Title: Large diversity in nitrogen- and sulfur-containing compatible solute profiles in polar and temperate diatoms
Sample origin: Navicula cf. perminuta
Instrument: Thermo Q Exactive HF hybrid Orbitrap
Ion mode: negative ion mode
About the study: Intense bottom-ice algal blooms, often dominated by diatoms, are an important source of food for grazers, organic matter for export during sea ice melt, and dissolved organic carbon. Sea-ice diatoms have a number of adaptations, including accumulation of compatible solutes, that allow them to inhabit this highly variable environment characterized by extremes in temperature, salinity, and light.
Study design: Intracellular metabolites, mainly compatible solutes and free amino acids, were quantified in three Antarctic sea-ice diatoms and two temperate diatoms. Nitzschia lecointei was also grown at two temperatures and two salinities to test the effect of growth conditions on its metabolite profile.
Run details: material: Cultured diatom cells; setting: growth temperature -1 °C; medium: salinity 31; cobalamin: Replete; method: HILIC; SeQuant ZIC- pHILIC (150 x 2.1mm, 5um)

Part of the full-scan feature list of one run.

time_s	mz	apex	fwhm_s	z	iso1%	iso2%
861	60.983	1.3e6	7	-	-	-
862	194.927	1.0e7	4	-	-	-
862	196.923	7.5e5	5	-	-	-
866	209.009	9.7e5	15	1	13	-
868	175.024	7.3e5	14	-	-	-
874	61.000	1.2e6	19	-	-	-
875	116.928	1.1e6	33	-	-	-
877	60.983	1.2e6	9	-	-	-
881	65.013	8.0e5	12	-	-	-
881	120.056	7.6e5	7	-	-	-
888	60.983	1.2e6	8	-	-	-
889	163.062	7.1e5	7	-	-	-
889	83.024	1.8e6	15	-	-	-
889	148.051	7.5e5	7	-	-	-
893	60.983	1.2e6	7	-	-	-
896	65.013	1.2e6	4	-	-	-
897	109.040	2.1e6	6	-	-	-
897	145.051	1.0e6	26	-	-	-
898	107.035	2.6e6	11	-	-	-
898	131.035	8.0e5	9	-	-	-
901	157.051	7.1e5	9	-	-	-
902	116.928	1.5e6	28	-	-	-
902	60.983	1.2e6	16	-	-	-
902	118.040	7.1e5	9	-	-	-
907	65.013	1.4e6	5	-	-	-
909	136.051	6.8e5	23	-	-	-
910	61.001	1.2e6	12	-	-	-
915	61.000	1.3e6	29	-	-	-
918	60.983	1.1e6	19	-	-	-
921	116.928	1.4e6	29	-	-	-
924	61.000	1.2e6	40	-	-	-
927	157.051	7.0e5	5	-	-	-
929	107.035	3.4e6	12	-	-	-
929	109.040	2.6e6	36	1	5	-
938	209.009	2.4e6	12	1	13	-
938	165.019	1.2e6	13	1	13	-
944	60.983	1.2e6	10	-	-	-
949	60.983	1.2e6	10	-	-	-
950	68.013	8.0e5	6	-	-	-
950	65.013	7.7e5	6	-	-	-
956	60.982	8.4e5	4	-	-	-
958	94.980	2.8e6	153	-	-	-
963	60.983	1.3e6	9	-	-	-
963	61.001	7.3e5	9	-	-	-
965	61.001	1.4e6	20	-	-	-
969	60.983	1.1e6	6	-	-	-
977	122.035	6.9e5	5	-	-	-
978	61.000	1.2e6	20	-	-	-
982	109.040	2.1e6	21	-	-	-
982	120.056	8.4e5	7	-	-	-
985	65.013	1.2e6	7	-	-	-
986	60.983	1.2e6	5	-	-	-
989	61.001	1.3e6	62	-	-	-
991	105.045	8.6e5	10	-	-	-
992	107.035	2.6e6	22	-	-	-
997	90.970	1.3e6	176	-	-	-
998	65.013	1.2e6	10	-	-	-
998	80.964	8.3e5	151	-	-	-
1005	132.056	1.7e6	40	-	-	-
1010	65.013	2.6e6	5	-	-	-
1010	145.051	1.8e6	8	-	-	-
1010	131.035	1.1e6	7	-	-	-
1010	66.009	1.0e6	9	-	-	-
1010	134.035	1.0e6	14	-	-	-
1010	95.024	7.5e5	8	-	-	-
1010	90.009	7.2e5	5	-	-	-
1010	175.062	6.9e5	8	-	-	-
1015	60.983	1.2e6	14	-	-	-
1019	122.035	1.0e6	18	-	-	-
1019	148.051	9.6e5	6	-	-	-
1019	136.051	9.3e5	10	-	-	-
1020	83.024	3.0e6	6	-	-	-
1020	68.013	1.3e6	6	-	-	-
1020	92.024	1.2e6	18	-	-	-
1020	82.029	8.8e5	10	-	-	-
1023	61.001	1.1e6	15	-	-	-
1030	60.869	6.6e5	13	-	-	-
1033	60.984	8.9e5	11	-	-	-
1037	65.013	1.6e6	4	-	-	-
1037	122.035	9.6e5	9	-	-	-
1043	132.056	1.9e6	6	1	7	-
1043	91.029	1.6e6	8	-	-	-
1043	130.040	8.8e5	7	-	-	-
1043	131.035	8.4e5	7	-	-	-
1043	122.035	7.6e5	6	-	-	-
1043	120.056	7.6e5	7	-	-	-
1044	106.040	9.5e6	8	1	6	2
1044	107.035	3.0e6	7	1	7	-
1044	145.051	1.3e6	7	-	-	-
1044	121.051	9.9e5	10	-	-	-
1044	163.062	8.5e5	7	-	-	-
1044	105.045	7.8e5	7	-	-	-
1045	61.000	1.2e6	32	-	-	-
1046	60.982	1.1e6	5	-	-	-
1054	109.040	2.8e6	5	1	5	-
1054	68.013	9.5e5	5	-	-	-
1054	107.024	6.8e5	4	-	-	-
1055	60.983	1.2e6	23	-	-	-
1064	131.035	6.8e5	15	-	-	-
1071	61.000	1.2e6	33	-	-	-
1074	109.040	1.4e6	5	-	-	-
1074	60.983	1.3e6	7	-	-	-
1079	121.051	9.9e5	12	-	-	-
1079	120.056	9.6e5	12	-	-	-
1079	131.035	8.3e5	13	-	-	-
1079	118.040	8.0e5	11	-	-	-
1080	90.970	1.3e6	63	-	-	-
1082	83.024	2.6e6	7	-	-	-
1082	109.040	2.4e6	10	1	7	-
1082	65.013	1.1e6	6	-	-	-
1083	68.013	1.1e6	7	-	-	-
1083	61.001	6.9e5	10	-	-	-
1084	81.045	7.4e5	7	-	-	-
1087	60.983	1.2e6	19	-	-	-
1096	60.983	1.1e6	10	-	-	-
1101	60.983	1.2e6	13	-	-	-
1108	96.959	2.4e6	15	-	-	-
1108	94.980	1.8e6	7	-	-	-
1111	120.056	9.2e5	7	-	-	-
1111	105.045	7.4e5	17	-	-	-
1113	60.983	1.2e6	19	-	-	-
1115	61.001	1.1e6	16	-	-	-
1115	94.980	1.9e6	9	-	-	-
1118	173.104	4.5e6	36	-	-	-
1118	60.983	1.1e6	11	-	-	-
1120	131.082	1.2e6	34	1	9	-
1121	96.959	2.3e6	5	-	-	-
1121	60.983	1.2e6	7	-	-	-
1126	96.959	2.3e6	5	-	-	-
1127	94.980	1.8e6	7	-	-	-
1131	107.035	2.9e6	28	-	-	-
1131	91.029	1.6e6	16	-	-	-
1131	145.051	1.6e6	11	1	9	-
1131	68.013	1.3e6	11	-	-	-
1131	122.035	9.1e5	10	-	-	-
1132	96.959	2.3e6	23	-	-	-
1132	60.983	1.0e6	8	-	-	-
1135	94.980	1.8e6	16	-	-	-
1135	131.035	8.7e5	11	-	-	-
1136	60.983	1.2e6	19	-	-	-
1142	61.000	1.3e6	69	-	-	-
1146	60.983	1.2e6	11	-	-	-
1149	107.035	3.8e6	7	-	-	-
1149	65.013	1.9e6	5	-	-	-
1149	68.013	1.9e6	8	-	-	-
1149	92.024	1.5e6	8	-	-	-
1149	66.009	1.2e6	7	-	-	-
1149	110.035	8.1e5	8	-	-	-
1149	65.997	7.3e5	6	-	-	-
1149	108.019	7.2e5	6	-	-	-
1151	107.036	1.3e6	4	-	-	-
1151	60.983	1.2e6	8	-	-	-
1155	96.959	2.2e6	30	-	-	-
1155	118.040	8.5e5	8	-	-	-
1159	94.980	1.9e6	19	-	-	-
1162	60.983	1.2e6	9	-	-	-
1164	90.970	1.4e6	74	-	-	-
1166	61.001	1.3e6	35	-	-	-
1169	90.970	1.3e6	6	-	-	-
1171	61.000	9.0e5	5	-	-	-
1177	83.024	4.4e6	4	-	-	-
1177	107.035	4.4e6	7	-	-	-
1177	109.040	4.3e6	6	-	-	-
1177	65.013	2.9e6	4	-	-	-
1177	68.013	2.0e6	4	-	-	-
1177	122.035	1.6e6	8	-	-	-
1177	136.051	1.6e6	4	-	-	-
1177	66.009	1.6e6	6	-	-	-
1177	92.024	1.5e6	7	-	-	-
1177	82.029	1.4e6	6	-	-	-
1177	163.062	1.3e6	8	-	-	-
1177	148.051	1.2e6	8	-	-	-
1177	65.997	1.1e6	4	-	-	-
1177	107.024	9.8e5	4	-	-	-
1177	124.051	9.0e5	4	-	-	-
1177	121.051	8.9e5	20	-	-	-
1177	82.040	8.7e5	4	-	-	-
1177	108.019	8.3e5	4	-	-	-
1177	80.964	8.1e5	126	-	-	-
1177	93.008	7.9e5	8	-	-	-
1177	95.024	7.5e5	8	-	-	-
1180	94.980	1.7e6	43	-	-	-
1181	60.983	1.2e6	13	-	-	-
1184	96.959	2.2e6	4	-	-	-
1188	96.959	2.0e6	8	-	-	-
1197	61.000	1.3e6	33	-	-	-
1199	90.009	7.4e5	5	-	-	-
1203	60.983	1.3e6	14	-	-	-
1208	94.979	1.6e6	7	-	-	-
1210	90.970	1.7e6	51	-	-	-
1216	96.959	2.1e6	18	-	-	-
1217	94.979	1.6e6	5	-	-	-
1217	60.983	1.0e6	7	-	-	-
1219	91.029	1.6e6	11	-	-	-
1219	66.009	1.1e6	6	-	-	-
1221	61.001	1.1e6	7	-	-	-
1222	106.040	1.2e7	37	-	-	-
1222	107.035	4.7e6	20	1	5	-
1222	145.051	2.2e6	9	1	8	-
1222	148.051	1.5e6	11	-	-	-
1222	122.035	1.5e6	11	-	-	-
1222	105.045	1.0e6	41	-	-	-
1222	82.029	1.0e6	24	-	-	-
1222	120.056	1.0e6	16	-	-	-
1222	95.024	9.1e5	9	-	-	-
1222	150.066	8.7e5	19	-	-	-
1222	175.062	8.1e5	8	-	-	-
1222	171.067	8.1e5	10	-	-	-
1222	110.035	7.8e5	10	-	-	-
1222	123.055	7.8e5	19	-	-	-
1222	159.067	7.1e5	14	-	-	-
1222	125.035	6.8e5	9	-	-	-
1225	94.980	1.7e6	21	-	-	-
1225	118.040	9.1e5	28	-	-	-
1226	60.983	1.3e6	40	-	-	-
1229	61.000	1.4e6	64	-	-	-
1237	60.983	1.3e6	7	-	-	-
1239	65.013	3.1e6	4	-	-	-
1239	68.013	2.0e6	4	-	-	-
1239	92.024	1.5e6	4	-	-	-
1239	66.009	1.3e6	10	-	-	-
1239	131.035	9.9e5	15	-	-	-
1239	107.024	9.1e5	8	-	-	-
1239	65.997	9.0e5	7	-	-	-
1239	81.045	8.7e5	10	-	-	-
1239	130.040	7.6e5	8	-	-	-
1248	60.983	1.2e6	6	-	-	-
1249	96.959	2.0e6	37	-	-	-
1250	66.009	7.3e5	5	-	-	-
1256	94.980	1.7e6	14	-	-	-
1259	60.983	1.2e6	10	-	-	-
1261	109.040	4.3e6	27	-	-	-
1261	132.056	2.0e6	14	-	-	-
1267	60.983	1.3e6	16	-	-	-
1270	94.980	1.7e6	24	-	-	-
1273	222.915	7.2e5	119	-	-	-
1278	90.970	1.7e6	68	-	-	-
1278	66.009	1.3e6	7	-	-	-
1278	60.983	1.2e6	13	-	-	-
1278	82.040	6.7e5	19	-	-	-
1282	61.001	1.2e6	37	-	-	-
1283	156.942	7.3e5	120	-	-	-
1284	106.040	1.0e7	6	-	-	-
1284	145.051	1.5e6	6	-	-	-
1284	148.051	1.4e6	6	-	-	-
1284	134.035	1.3e6	4	-	-	-
1284	163.062	1.0e6	6	-	-	-
1284	120.056	9.5e5	5	-	-	-
1284	130.040	8.7e5	6	-	-	-
1284	118.040	7.7e5	5	-	-	-
1284	175.062	6.8e5	5	-	-	-
1287	60.983	1.1e6	9	-	-	-
1288	61.001	1.1e6	10	-	-	-
1290	132.056	2.0e6	3	-	-	-
1290	96.959	1.8e6	8	-	-	-
